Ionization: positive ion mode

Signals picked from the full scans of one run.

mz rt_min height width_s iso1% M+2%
414.951 11.67 4.1e4 24 - -
827.921 11.69 2.7e5 42 - -
830.756 11.69 1.9e5 17 - -
828.756 11.69 1.7e5 27 - -
621.568 11.69 1.5e5 26 - -
330.029 11.69 1.3e5 30 - -
712.648 11.69 9.1e4 35 - -
394.090 11.69 6.9e4 17 - -
766.621 11.69 6.3e4 12 - -
295.051 11.69 5.1e4 27 - -
461.016 11.69 4.1e4 14 - -
482.997 11.72 1.6e5 23 - -
621.192 11.72 1.4e5 30 - -
746.098 11.72 1.3e5 15 26 -
190.050 11.72 6.0e4 486 - -
410.073 11.72 5.6e4 35 - -
623.317 11.72 4.4e4 46 - -
304.077 11.72 4.2e4 11 - -
297.056 11.72 4.0e4 23 - -
366.066 11.72 4.0e4 36 - -
252.993 11.74 4.5e5 32 7 -
338.071 11.74 2.7e5 18 12 -
645.130 11.74 8.5e4 14 29 -
196.982 11.74 8.2e4 27 - -
268.967 11.74 7.7e4 32 - -
215.066 11.74 6.3e4 20 - -
355.027 11.74 5.8e4 30 - -
621.943 11.74 4.2e4 24 - -
290.098 11.77 4.1e5 17 11 -
343.084 11.77 1.7e5 12 - -
351.066 11.77 8.7e4 12 - -
996.506 11.77 5.3e4 17 - -
230.027 11.77 5.2e4 39 - -
164.060 11.77 5.1e4 14 - -
322.069 11.77 5.1e4 11 - -
623.191 11.77 4.4e4 43 - -
362.062 11.79 1.8e5 11 13 -
311.112 11.79 1.2e5 15 - -
623.567 11.79 5.0e4 23 - -
831.255 11.79 5.0e4 34 87 -
308.109 11.79 4.4e4 18 - -
234.077 11.82 2.2e5 30 - -
623.442 11.82 5.1e4 41 - -
238.038 11.84 1.3e5 12 - -
831.422 11.84 4.5e4 26 - -
711.932 11.87 8.7e4 20 - -
250.051 11.87 6.3e4 24 - -
157.170 11.90 7.8e4 120 - -
712.218 11.92 2.2e5 35 - -
712.361 11.92 1.8e5 34 - -
712.504 11.92 1.7e5 23 - -
831.088 11.92 8.0e4 29 - -
996.906 11.92 6.1e4 12 - -
172.024 11.92 5.4e4 14 - -
705.937 11.92 5.3e4 14 - -
613.116 11.92 5.0e4 8 - -
129.139 11.92 4.8e4 20 - -
461.358 11.92 4.4e4 57 - -
284.099 11.92 4.3e4 52 - -
307.083 11.95 3.9e5 15 21 -
641.148 11.95 1.9e5 15 26 -
657.123 11.95 1.6e5 17 25 -
164.103 11.95 1.2e5 21 - -
618.163 11.95 1.1e5 14 - -
613.210 11.95 8.7e4 14 - -
175.181 11.95 8.6e4 41 - -
72.081 11.95 5.3e4 40 - -
298.187 11.95 5.3e4 14 - -
208.154 11.95 5.1e4 249 - -
675.086 11.95 4.7e4 14 - -
89.107 11.95 4.4e4 24 - -
824.245 11.95 4.3e4 11 - -
712.934 11.95 4.0e4 32 - -
146.165 11.97 2.0e5 21 - -
712.075 11.97 1.4e5 32 - -
70.570 11.97 5.3e4 11 - -
185.038 11.97 4.0e4 17 - -
669.078 12.00 2.6e5 17 26 51
651.114 12.00 1.2e5 15 24 21
231.043 12.00 1.1e5 15 - -
484.116 12.00 7.2e4 15 - -
590.089 12.00 4.8e4 15 - -
278.106 12.00 4.3e4 12 - -
262.050 12.02 5.0e5 29 - -
270.148 12.02 2.1e5 40 10 -
117.114 12.02 9.1e4 14 - -
259.092 12.02 7.9e4 14 - -
207.109 12.02 6.6e4 15 - -
454.096 12.02 5.0e4 15 - -
324.085 12.02 4.9e4 18 - -
236.051 12.02 4.7e4 12 - -
248.076 12.05 7.9e4 17 - -
195.025 12.05 7.2e4 14 - -
340.028 12.05 6.5e4 31 - -
612.126 12.05 6.0e4 17 - -
278.087 12.05 5.5e4 17 - -
593.080 12.05 4.3e4 12 - -
464.097 12.07 2.4e5 38 18 -
380.075 12.07 6.1e4 12 - -
556.137 12.07 6.0e4 11 - -
